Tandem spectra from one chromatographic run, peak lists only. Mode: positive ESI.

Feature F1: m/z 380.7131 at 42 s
mz_values = [252.0712,162.0760,192.0499,188.0549,234.0611,136.0611,206.0659,173.0913,145.0971,147.1103,371.2248,148.0625,130.0834,129.1008,253.0743,260.1961,201.0863,101.0699]
intensity_values = [1.00,0.25,0.18,0.17,0.16,0.14,0.10,0.08,0.08,0.06,0.04,0.04,0.04,0.04,0.03,0.03,0.03,0.03]

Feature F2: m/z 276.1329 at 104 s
mz_values = [188.0694,146.0580,144.0789,159.0896,132.0798,189.0736,147.0625,205.0966,118.0663,130.0656,120.0784,170.0575,160.0713]
intensity_values = [1.00,0.48,0.23,0.12,0.11,0.08,0.07,0.06,0.06,0.05,0.04,0.04,0.04]

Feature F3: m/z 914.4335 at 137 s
mz_values = [914.4318,669.2631,686.2856,582.2270,599.2536,229.1531,565.1985,471.1949,652.2385,668.2729,897.4081,670.2523,687.2888,651.2530,635.2119,600.2618,330.1431,243.1081]
intensity_values = [1.00,0.40,0.35,0.16,0.16,0.16,0.14,0.14,0.13,0.13,0.13,0.12,0.11,0.09,0.08,0.08,0.07,0.07]

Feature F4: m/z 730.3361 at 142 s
mz_values = [502.1894,229.1531,485.1623,468.1386,730.3346,316.1867,415.1565,304.1239,243.1089,484.1786,287.0996,503.1903,457.1693,398.1302,486.1633,230.1561,269.0841,467.1544]
intensity_values = [1.00,0.99,0.45,0.37,0.26,0.24,0.24,0.23,0.23,0.21,0.20,0.19,0.17,0.15,0.13,0.12,0.12,0.12]

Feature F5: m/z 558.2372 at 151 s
mz_values = [187.1063,217.0806,110.0701,189.0851,253.0920,382.1344,70.0661,267.1088,354.1399,316.1490,188.1087,364.1231,104.0514,336.1317,554.2573,481.2043,483.1822,221.1010]
intensity_values = [1.00,0.22,0.17,0.17,0.16,0.12,0.09,0.09,0.08,0.07,0.07,0.07,0.07,0.07,0.06,0.06,0.04,0.04]

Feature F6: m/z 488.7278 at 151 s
mz_values = [120.0797,255.1440,343.2064,177.0998,458.2353,175.1171,272.1717,121.0826,276.1330,288.0816,173.0547,201.1239,459.2346,326.1787,158.0892,344.2072,256.1497,205.0968]
intensity_values = [1.00,0.37,0.29,0.23,0.16,0.15,0.12,0.12,0.09,0.08,0.08,0.08,0.06,0.06,0.06,0.05,0.05,0.05]

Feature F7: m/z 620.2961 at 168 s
mz_values = [540.0056,477.9899,558.0157,120.0798,393.9689,475.9939,455.9867,413.9764,541.0119,415.9704,331.9539,289.9400,353.9528,457.9792,318.1630,351.9583,559.0169,235.1067]
intensity_values = [1.00,0.39,0.33,0.24,0.20,0.20,0.17,0.12,0.11,0.11,0.08,0.07,0.05,0.05,0.04,0.04,0.04,0.04]

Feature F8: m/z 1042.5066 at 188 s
mz_values = [828.3724,829.3760,1042.5048,482.2968,561.2153,215.1374,729.3052,268.1642,810.3623,830.3773,543.2054,800.3805,562.2200,483.3008,730.3048,454.2292,169.0950,525.1934]
intensity_values = [1.00,0.46,0.41,0.40,0.29,0.18,0.14,0.13,0.09,0.09,0.08,0.08,0.08,0.08,0.06,0.05,0.05,0.05]

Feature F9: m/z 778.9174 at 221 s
mz_values = [385.1714,298.1389,403.1819,203.0645,201.1221,316.1495,86.0965,498.2560,288.1544,173.1275,477.7715,270.1448,386.1742,487.2969,478.2758,603.2982,355.1615,367.1599]
intensity_values = [1.00,0.60,0.49,0.39,0.38,0.35,0.33,0.32,0.30,0.28,0.24,0.23,0.22,0.20,0.18,0.18,0.17,0.17]

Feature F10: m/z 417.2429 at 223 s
mz_values = [159.0880,258.1552,170.0569,186.1238,130.0620,187.0827,241.1283,132.0778,213.1351,144.0774,160.0922,86.0943,145.0737,127.0839,259.1564,142.0608,269.1213,196.1090]
intensity_values = [1.00,0.43,0.37,0.28,0.28,0.27,0.24,0.21,0.21,0.14,0.11,0.08,0.08,0.07,0.06,0.05,0.05,0.05]

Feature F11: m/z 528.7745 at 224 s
mz_values = [284.1197,186.1196,120.0779,397.1996,369.2049,155.0769,169.0936,86.0943,219.1281,263.0979,215.1327,141.0979,256.1269,187.1066,235.1022,201.1190,127.0826,132.0984]
intensity_values = [1.00,0.68,0.52,0.44,0.32,0.29,0.28,0.27,0.25,0.22,0.21,0.21,0.20,0.18,0.17,0.17,0.15,0.15]

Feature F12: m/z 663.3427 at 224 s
mz_values = [302.1452,215.1349,303.1464,136.0731,465.2068,216.1385,199.1373,171.1462,70.0647,171.1115,229.1476,205.0933,268.1638,466.2122,259.0888,201.1187,169.0939,622.0193]
intensity_values = [1.00,0.90,0.20,0.17,0.15,0.13,0.11,0.11,0.10,0.10,0.08,0.07,0.07,0.07,0.06,0.05,0.05,0.05]

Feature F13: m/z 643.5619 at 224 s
mz_values = [215.1332,110.0677,260.1890,147.1076,214.1124,197.1225,120.0768,86.0941,243.1250,439.7060,446.2859,425.7089,130.0824,574.3395,72.0791,551.7599,390.1718,601.2999]
intensity_values = [1.00,0.50,0.46,0.40,0.34,0.33,0.32,0.31,0.29,0.29,0.29,0.19,0.19,0.18,0.18,0.15,0.14,0.14]

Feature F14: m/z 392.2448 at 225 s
mz_values = [120.0768,233.1557,86.0945,279.1643,121.0780,199.1747,170.0558,245.1816,190.0258,217.0803]
intensity_values = [1.00,0.23,0.22,0.11,0.10,0.07,0.05,0.04,0.04,0.03]

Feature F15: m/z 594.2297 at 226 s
mz_values = [478.2527,335.2303,460.2430,479.2557,208.0594,353.2404,336.2338,461.2464,126.0192,227.1375,317.2188,253.1526,480.2580,354.2450,352.1506,462.2495,229.1518,496.2648]
intensity_values = [1.00,0.77,0.59,0.30,0.24,0.23,0.21,0.20,0.19,0.16,0.12,0.10,0.09,0.07,0.07,0.06,0.06,0.06]

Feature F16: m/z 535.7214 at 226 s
mz_values = [136.0720,320.0658,86.0941,132.0985,120.0791,167.0774,419.1367,211.1393,534.2163,171.0567,312.1360,141.0993,119.0460,229.1508,280.1618,534.1815,137.0745,322.0633]
intensity_values = [1.00,0.29,0.19,0.17,0.17,0.14,0.13,0.12,0.11,0.10,0.09,0.08,0.07,0.07,0.07,0.07,0.07,0.06]

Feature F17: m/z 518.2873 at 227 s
mz_values = [260.1331,288.1287,129.0625,187.0817,159.0878,261.1361,132.0776,130.0623,289.1320,231.1674,258.1521,120.0767,86.0948,85.0383,216.1062,241.1282,270.1425,243.1240]
intensity_values = [1.00,0.68,0.35,0.31,0.25,0.24,0.17,0.12,0.12,0.11,0.10,0.07,0.07,0.06,0.06,0.06,0.05,0.05]

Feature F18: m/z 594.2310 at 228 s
mz_values = [478.2535,335.2315,460.2443,479.2586,208.0589,336.2356,353.2409,126.0192,461.2484,227.1394,317.2202,253.1548,480.2555,354.2456,352.1523,496.2641,462.2486,229.1527]
intensity_values = [1.00,0.73,0.61,0.32,0.29,0.23,0.21,0.21,0.18,0.15,0.13,0.12,0.09,0.09,0.07,0.06,0.06,0.06]

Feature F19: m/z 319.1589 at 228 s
mz_values = [148.0722,194.0769,166.0820,176.0685,134.0571,149.0778,135.0637,195.0816,124.0711,259.1364,167.0841,132.0819,106.0624,120.0806,150.0869,136.0734,273.1553,126.0904]
intensity_values = [1.00,0.63,0.58,0.15,0.15,0.13,0.10,0.07,0.06,0.06,0.05,0.05,0.05,0.04,0.04,0.04,0.04,0.04]

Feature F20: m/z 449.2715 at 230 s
mz_values = [120.0786,143.1152,279.1677,86.0957,171.1105,121.0817,132.1003,233.1630,144.1202,103.0517,177.1114]
intensity_values = [1.00,0.38,0.18,0.12,0.09,0.06,0.06,0.04,0.04,0.04,0.03]

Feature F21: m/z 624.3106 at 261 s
mz_values = [622.0289,540.0055,477.9886,558.0154]
intensity_values = [1.00,0.11,0.04,0.04]

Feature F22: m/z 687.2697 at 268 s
mz_values = [299.1384,397.1050,180.1006,303.1694,300.1405,464.2170,181.1006,398.1127,562.1875,622.0303,301.1443,465.2158,589.2905,684.3333,304.1737,167.0903,466.2222,684.8460]
intensity_values = [1.00,0.40,0.38,0.26,0.15,0.15,0.08,0.07,0.06,0.05,0.05,0.04,0.04,0.04,0.04,0.04,0.04,0.03]

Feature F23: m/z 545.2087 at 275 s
mz_values = [429.2997,411.2909,430.3039,412.2932,393.2768,145.1005,431.3080,253.1935,269.1886,159.1132,543.3215,317.2127,527.2051,141.0885,297.2184]
intensity_values = [1.00,0.33,0.29,0.08,0.08,0.07,0.06,0.05,0.04,0.04,0.04,0.03,0.03,0.03,0.03]

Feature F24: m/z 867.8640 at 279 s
mz_values = [173.1279,201.1215,362.1027,867.8622,768.3060,827.3382,202.1242,247.0760,332.1630,104.0525,452.1677,680.2678,137.0559,580.1984,567.1943,681.2779,562.2156,183.1144]
intensity_values = [1.00,0.58,0.19,0.18,0.14,0.12,0.11,0.11,0.11,0.09,0.09,0.09,0.08,0.07,0.07,0.07,0.07,0.06]

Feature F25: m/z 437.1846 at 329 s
mz_values = [363.1469,231.0899,381.1573,345.1372,213.0795,364.1503,346.1363,365.1519,249.1061,361.1093,151.0741,195.0643,225.0754,275.1970,232.0906,152.0789]
intensity_values = [1.00,0.51,0.33,0.27,0.20,0.16,0.09,0.08,0.07,0.06,0.06,0.06,0.05,0.05,0.04,0.04]

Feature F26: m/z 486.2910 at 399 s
mz_values = [313.2737,419.1772,314.2775,437.1874,420.2086,98.9834,401.1680,173.0190,155.0087,438.1956,402.1993,383.1522,239.2363,85.1004]
intensity_values = [1.00,0.34,0.24,0.18,0.10,0.07,0.07,0.06,0.06,0.05,0.04,0.04,0.04,0.03]

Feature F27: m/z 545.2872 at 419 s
mz_values = [341.3040,461.2632,477.2281,495.2389,207.9949,342.3099,534.2503,443.2511,462.2670,478.2318,308.9434,228.9759,459.2169,173.0191,496.2430,364.9675,88.0387,326.9542]
intensity_values = [1.00,0.89,0.63,0.34,0.21,0.20,0.17,0.15,0.14,0.14,0.13,0.11,0.09,0.09,0.09,0.09,0.08,0.07]

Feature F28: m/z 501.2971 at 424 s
mz_values = [461.2648,341.3047,433.1920,462.2650,477.2292,451.2031,120.9647,195.0039,499.3371,443.2542,415.1822,342.3077,381.2957,154.9383,478.2304,452.1969,496.2482,364.9669]
intensity_values = [1.00,0.37,0.20,0.20,0.14,0.12,0.10,0.10,0.10,0.09,0.08,0.07,0.06,0.06,0.06,0.05,0.05,0.05]

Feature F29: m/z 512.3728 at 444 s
mz_values = [348.2418,311.1889,348.7441,230.1340,329.1990,341.3049,223.0472,293.1778,112.0274,193.1156,312.1930,149.0110,349.2444,385.2256,130.9998,367.2155,330.2014,311.2569]
intensity_values = [1.00,0.68,0.49,0.48,0.47,0.25,0.22,0.18,0.15,0.15,0.14,0.14,0.14,0.12,0.10,0.10,0.10,0.09]

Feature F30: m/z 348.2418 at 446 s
mz_values = [311.1889,329.1972,293.1771,130.9995,149.0110,312.1931,167.0211,330.2033,112.0266,223.0487,309.1737,121.1001,315.1845,327.1810]
intensity_values = [1.00,0.35,0.25,0.23,0.18,0.16,0.14,0.11,0.11,0.11,0.10,0.06,0.06,0.05]

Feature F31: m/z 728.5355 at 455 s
mz_values = [377.2655,374.2579,378.2675,374.7584,243.1409,206.1233,375.2601,337.2054,197.1190]
intensity_values = [1.00,0.38,0.17,0.16,0.09,0.08,0.06,0.05,0.05]

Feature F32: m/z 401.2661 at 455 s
mz_values = [401.2671,151.0743,149.0098,343.1964,344.1991,105.0678,361.2036,317.1994,137.0434,81.0702,362.2061,337.2023,167.0209]
intensity_values = [1.00,0.34,0.08,0.07,0.06,0.06,0.06,0.06,0.05,0.04,0.03,0.03,0.03]

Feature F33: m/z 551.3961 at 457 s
mz_values = [374.2574,337.2047,374.7590,197.1190,206.1240,149.0108,319.1938,131.0001,338.2073,243.1422,375.2607,167.0217,263.2353,355.2124,393.2304,337.2733,320.1978,95.0859]
intensity_values = [1.00,0.72,0.55,0.34,0.32,0.21,0.19,0.18,0.16,0.15,0.15,0.10,0.10,0.09,0.07,0.07,0.04,0.03]

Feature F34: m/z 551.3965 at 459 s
mz_values = [374.2574,337.2042,374.7592,197.1189,206.1231,319.1938,149.0112,243.1417,338.2083,131.0010,375.2605,355.2147,263.2358,167.0217,393.2314,337.2725,369.3355,123.1153]
intensity_values = [1.00,0.78,0.58,0.34,0.34,0.20,0.19,0.17,0.16,0.16,0.13,0.11,0.11,0.09,0.08,0.07,0.06,0.04]

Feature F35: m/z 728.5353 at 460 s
mz_values = [377.2660,374.2576,374.7593,378.2694,375.2604,337.2045,206.1238,197.1187,243.1426]
intensity_values = [1.00,0.65,0.34,0.16,0.09,0.08,0.07,0.07,0.05]

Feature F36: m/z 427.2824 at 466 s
mz_values = [151.0741,325.2032,343.2147,337.2054,307.1921,425.2895,123.0797,326.2088,311.2972,121.1026,344.2184]
intensity_values = [1.00,0.22,0.17,0.09,0.06,0.06,0.05,0.04,0.04,0.03,0.03]

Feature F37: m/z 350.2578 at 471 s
mz_values = [331.2154,112.0280,149.0117,223.0475,131.0002,313.2049,167.0213,295.1939,332.2180,121.0325,314.2053,231.1417,93.0207,99.0192,84.0150,224.0500,90.0162,114.0224]
intensity_values = [1.00,0.89,0.71,0.68,0.65,0.56,0.22,0.18,0.16,0.14,0.13,0.12,0.09,0.06,0.06,0.05,0.05,0.05]

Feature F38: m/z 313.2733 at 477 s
mz_values = [313.2745,95.0854,109.1007,257.2458,85.1010,83.0861,89.0599,81.0699,239.2380,103.0752,123.1149,137.1319,71.0851,69.0696,153.1257,97.1004,121.0986,135.1155]
intensity_values = [1.00,0.44,0.28,0.25,0.18,0.13,0.12,0.10,0.10,0.09,0.06,0.06,0.06,0.05,0.05,0.05,0.04,0.04]

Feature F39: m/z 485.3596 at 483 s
mz_values = [485.3599,321.2754,322.2823,451.3008,483.3423,187.0722,339.2196,323.2866]
intensity_values = [1.00,0.47,0.09,0.03,0.02,0.02,0.02,0.01]

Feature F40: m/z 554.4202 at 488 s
mz_values = [376.2729,339.2203,376.7742,244.1502,357.2302,377.2776,340.2235,223.0480,207.1320,321.2099,149.0110,131.0001,112.0264,395.2437,413.2548,339.2878,135.1163,167.0218]
intensity_values = [1.00,0.48,0.46,0.38,0.20,0.15,0.13,0.13,0.11,0.10,0.09,0.08,0.07,0.06,0.06,0.05,0.05,0.05]

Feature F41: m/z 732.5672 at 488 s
mz_values = [379.2815,376.2732,380.2850,376.7749]
intensity_values = [1.00,0.17,0.16,0.09]

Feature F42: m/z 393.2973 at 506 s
mz_values = [393.2977,174.9890,189.0037,349.1838,177.0009,184.9857,173.0091,145.0133,143.0007,331.1749,116.9805,199.0031,347.1889,327.1597,185.0082,158.9918,148.9630,130.9983]
intensity_values = [1.00,0.24,0.18,0.08,0.07,0.06,0.05,0.05,0.05,0.05,0.05,0.05,0.05,0.05,0.05,0.04,0.04,0.04]

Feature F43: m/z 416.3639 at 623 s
mz_values = [151.0743,191.1068,416.3675,150.0665,152.0793,177.0919,123.0800,135.0794,111.0804,149.0952]
intensity_values = [1.00,0.21,0.18,0.14,0.12,0.10,0.05,0.03,0.03,0.03]

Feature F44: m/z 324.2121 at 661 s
mz_values = [233.8988,261.8940,238.8783,228.8931,215.8883,220.8671,251.9090,256.8887,115.9626,210.8838,148.9605,279.9048,243.8850,230.8692,116.9713,192.8721,235.8954,133.9711]
intensity_values = [1.00,0.59,0.53,0.41,0.40,0.36,0.36,0.33,0.32,0.29,0.28,0.27,0.24,0.23,0.21,0.18,0.12,0.12]

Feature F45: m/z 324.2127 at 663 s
mz_values = [233.8993,261.8929,238.8769,220.8688,251.9097,228.8929,210.8827,215.8892,243.8847,116.9715,115.9634,148.9619,256.8878,230.8699,279.9036,234.9013,240.8716,192.8716]
intensity_values = [1.00,0.55,0.53,0.45,0.44,0.43,0.36,0.35,0.30,0.30,0.28,0.27,0.24,0.20,0.20,0.14,0.13,0.11]

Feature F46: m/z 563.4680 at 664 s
mz_values = [209.1175,237.1104,210.1203,153.0550,191.1059,238.1172,111.0453,181.0450,561.4008,239.1137]
intensity_values = [1.00,0.64,0.20,0.12,0.10,0.05,0.05,0.05,0.04,0.04]

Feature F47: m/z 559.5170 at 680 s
mz_values = [559.5186]
intensity_values = [1.00]

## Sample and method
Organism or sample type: Mus musculus
Mass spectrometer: impact
Study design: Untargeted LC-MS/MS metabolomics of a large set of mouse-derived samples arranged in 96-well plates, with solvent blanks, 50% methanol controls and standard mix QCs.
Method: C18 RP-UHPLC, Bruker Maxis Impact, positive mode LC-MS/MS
